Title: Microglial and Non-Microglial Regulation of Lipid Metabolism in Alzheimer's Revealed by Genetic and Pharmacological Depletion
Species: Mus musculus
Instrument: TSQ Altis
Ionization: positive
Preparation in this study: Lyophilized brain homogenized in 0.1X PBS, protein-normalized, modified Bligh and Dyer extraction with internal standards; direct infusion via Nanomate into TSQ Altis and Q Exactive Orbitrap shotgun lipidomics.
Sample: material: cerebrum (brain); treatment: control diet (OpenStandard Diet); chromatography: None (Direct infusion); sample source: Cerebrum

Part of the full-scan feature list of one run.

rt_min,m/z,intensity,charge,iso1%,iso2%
0.82,953.7,2.2e5,-,-,-
0.83,913.9,4.6e5,-,-,-
0.83,745.0,3.8e5,-,-,-
0.83,868.8,2.8e5,-,-,-
0.83,861.3,2.5e5,-,-,-
0.83,719.9,2.4e5,-,-,-
0.83,988.9,2.4e5,-,-,-
0.85,870.2,3.3e5,-,-,-
0.85,867.0,3.1e5,-,-,-
0.85,691.6,2.9e5,-,-,-
0.85,876.8,2.8e5,-,-,-
0.85,677.3,2.6e5,-,-,-
0.85,969.9,2.5e5,-,-,-
0.85,918.7,2.3e5,-,-,-
0.85,961.9,2.3e5,-,-,-
0.85,942.0,2.3e5,-,-,-
0.89,714.3,2.6e5,-,-,-
0.89,721.7,2.4e5,-,-,-
0.89,910.1,2.2e5,-,-,-
0.89,598.8,2.2e5,-,-,-
0.90,703.4,2.5e5,-,-,-
0.90,991.0,2.3e5,-,-,-
0.92,745.4,4.1e5,-,-,-
0.92,688.0,2.6e5,-,-,-
0.92,957.7,2.3e5,-,-,-
0.92,865.2,2.3e5,-,-,-
0.94,889.4,2.7e5,-,-,-
0.94,868.2,2.6e5,-,-,-
0.94,902.7,2.5e5,-,-,-
0.94,933.7,2.4e5,-,-,-
0.94,613.6,2.3e5,-,-,-
0.95,825.8,3.3e5,-,-,-
0.97,945.2,2.7e5,1,82,-
0.97,703.6,2.5e5,-,-,-
0.97,866.1,2.4e5,-,-,-
0.97,969.5,2.4e5,-,-,-
0.97,943.7,2.3e5,-,-,-
0.97,965.6,2.2e5,-,-,-
0.97,920.6,2.2e5,-,-,-
0.99,913.5,3.9e5,-,-,-
0.99,950.8,2.3e5,-,-,-
0.99,983.1,2.3e5,1,93,-
0.99,977.2,2.2e5,-,-,-
0.99,894.9,2.2e5,-,-,-
1.00,778.6,1.3e6,-,-,-
1.00,899.3,4.0e5,-,-,-
1.00,744.1,3.5e5,-,-,-
1.00,729.7,3.0e5,-,-,-
1.00,939.9,2.4e5,-,-,-
1.00,969.9,2.3e5,-,-,-
1.00,989.9,2.3e5,-,-,-
1.00,932.5,2.3e5,-,-,-
1.00,922.9,2.2e5,-,-,-
1.00,927.5,2.2e5,-,-,-
1.00,627.6,2.2e5,-,-,-
1.00,859.8,2.2e5,-,-,-
5.02,883.6,2.6e5,-,-,-
5.02,890.9,2.4e5,-,-,-
5.04,827.0,3.1e5,-,-,-
5.04,868.6,2.9e5,-,-,-
5.04,878.9,2.6e5,-,-,-
5.04,892.1,2.3e5,-,-,-
5.05,886.3,2.3e5,1,82,-
5.06,859.6,2.9e5,-,-,-
5.06,967.2,2.5e5,-,-,-
5.06,945.7,2.3e5,1,87,-
5.09,884.9,2.4e5,-,-,-
5.09,882.3,2.4e5,-,-,-
5.10,731.2,5.1e5,-,-,-
5.10,881.1,2.6e5,-,-,-
5.10,938.3,2.5e5,-,-,-
5.10,689.5,2.4e5,-,-,-
5.10,974.5,2.3e5,1,89,-
5.10,963.2,2.2e5,-,-,-
5.13,894.5,2.6e5,-,-,-
5.13,901.0,2.4e5,-,-,-
5.13,969.2,2.3e5,-,-,-
5.14,897.4,3.2e5,-,-,-
5.17,970.7,2.4e5,-,-,-
5.17,879.9,2.2e5,-,-,-
5.18,905.9,2.4e5,-,-,-
5.21,824.2,3.8e5,-,-,-
5.21,917.6,2.4e5,-,-,-
5.21,639.2,2.4e5,-,-,-
5.21,932.4,2.4e5,-,-,-
5.22,988.5,2.5e5,-,-,-
5.22,996.7,2.4e5,-,-,-
5.22,721.0,2.4e5,-,-,-
5.22,655.6,2.2e5,-,-,-
5.24,923.6,2.3e5,-,-,-
5.24,931.2,2.2e5,-,-,-
5.28,825.0,3.5e5,-,-,-
5.28,880.4,2.6e5,-,-,-
5.28,892.6,2.5e5,-,-,-
5.28,972.6,2.4e5,-,-,-
5.29,677.3,2.8e5,-,-,-
5.29,966.8,2.2e5,-,-,-
5.30,869.4,2.3e5,-,-,-
5.30,925.6,2.2e5,-,-,-
5.32,874.4,2.3e5,-,-,-
5.32,885.3,2.2e5,-,-,-
5.33,910.9,2.6e5,-,-,-
5.33,916.7,2.5e5,-,-,-
5.34,910.6,2.6e5,1,79,-
5.34,978.5,2.5e5,-,-,-
5.34,994.3,2.2e5,-,-,-
5.34,933.7,2.2e5,-,-,-
5.36,822.4,5.8e5,-,-,-
5.36,751.2,5.4e5,-,-,-
5.36,909.6,2.3e5,-,-,-
5.37,621.0,2.4e5,-,-,-
5.37,877.2,2.2e5,-,-,-
5.37,879.1,2.2e5,-,-,-
5.37,945.7,2.2e5,-,-,-
5.37,603.5,2.2e5,-,-,-
5.37,991.4,2.2e5,-,-,-
5.38,730.7,5.7e5,-,-,-
5.38,902.9,2.7e5,-,-,-
5.38,903.7,2.7e5,-,-,-
5.40,868.5,3.2e5,-,-,-
5.40,885.7,3.0e5,-,-,-
5.40,858.2,2.6e5,-,-,-
5.40,958.7,2.6e5,-,-,-
5.41,884.5,3.3e5,-,-,-
5.41,718.9,2.6e5,-,-,-
5.41,932.8,2.2e5,-,-,-
5.42,867.9,2.4e5,-,-,-
5.44,826.6,5.0e5,-,-,-
5.44,870.3,3.6e5,-,-,-
5.44,876.3,3.0e5,-,-,-
5.44,952.6,2.4e5,-,-,-
5.44,946.8,2.3e5,-,-,-
5.44,939.8,2.3e5,-,-,-
5.44,707.0,2.2e5,-,-,-
5.45,857.6,3.3e5,-,-,-
5.45,719.4,2.4e5,-,-,-
5.45,959.2,2.3e5,-,-,-
5.46,689.0,2.7e5,-,-,-
5.48,691.6,2.8e5,-,-,-
5.48,990.9,2.4e5,-,-,-
5.48,924.1,2.3e5,-,-,-
5.48,971.2,2.2e5,-,-,-
5.49,718.3,2.9e5,-,-,-
5.50,908.6,2.5e5,-,-,-
5.50,903.3,2.2e5,-,-,-
5.52,884.7,2.7e5,-,-,-
5.52,881.6,2.6e5,-,-,-
5.52,717.1,2.3e5,-,-,-
5.52,997.6,2.2e5,-,-,-
5.54,746.3,8.0e5,-,-,-
5.54,669.1,2.7e5,-,-,-
5.54,865.0,2.7e5,-,-,-
5.54,966.6,2.2e5,-,-,-
5.56,882.6,2.8e5,-,-,-
5.56,940.6,2.8e5,-,-,-
5.56,691.3,2.3e5,-,-,-
5.56,979.2,2.2e5,-,-,-
5.58,732.1,4.0e5,-,-,-
5.58,716.6,3.0e5,-,-,-
5.58,826.1,2.9e5,-,-,-
5.58,885.3,2.7e5,-,-,-
5.58,896.8,2.6e5,-,-,-
5.58,934.2,2.3e5,-,-,-
5.58,969.7,2.2e5,-,-,-
5.60,853.4,2.8e5,-,-,-
5.60,887.2,2.3e5,-,-,-
5.61,744.3,2.7e5,-,-,-
5.61,970.5,2.4e5,-,-,-
5.61,956.2,2.3e5,-,-,-
5.61,974.3,2.2e5,-,-,-
5.62,874.1,2.5e5,-,-,-
5.62,920.4,2.5e5,-,-,-
5.62,719.6,2.4e5,-,-,-
5.64,878.2,2.3e5,-,-,-
5.64,964.0,2.3e5,-,-,-
5.64,907.6,2.3e5,-,-,-
5.64,883.2,2.2e5,-,-,-
5.65,718.7,2.9e5,-,-,-
5.65,976.6,2.2e5,-,-,-
5.68,751.3,5.8e5,-,-,-
5.68,688.8,3.1e5,-,-,-
5.68,690.1,2.6e5,-,-,-
5.68,895.6,2.5e5,-,-,-
5.68,919.3,2.2e5,-,-,-
5.69,969.3,2.3e5,-,-,-
5.70,716.1,2.4e5,-,-,-
5.72,691.2,3.0e5,-,-,-
5.73,961.6,2.2e5,-,-,-
5.73,974.8,2.2e5,-,-,-
5.74,936.7,2.2e5,-,-,-
5.76,728.8,2.6e5,-,-,-
5.76,631.1,2.4e5,-,-,-
5.77,822.9,5.0e5,-,-,-
5.77,691.7,2.8e5,-,-,-
5.77,880.2,2.7e5,-,-,-
5.77,918.5,2.5e5,-,-,-
5.77,940.3,2.3e5,-,-,-
5.78,865.7,2.9e5,-,-,-
5.78,950.5,2.5e5,-,-,-
5.78,969.9,2.4e5,-,-,-
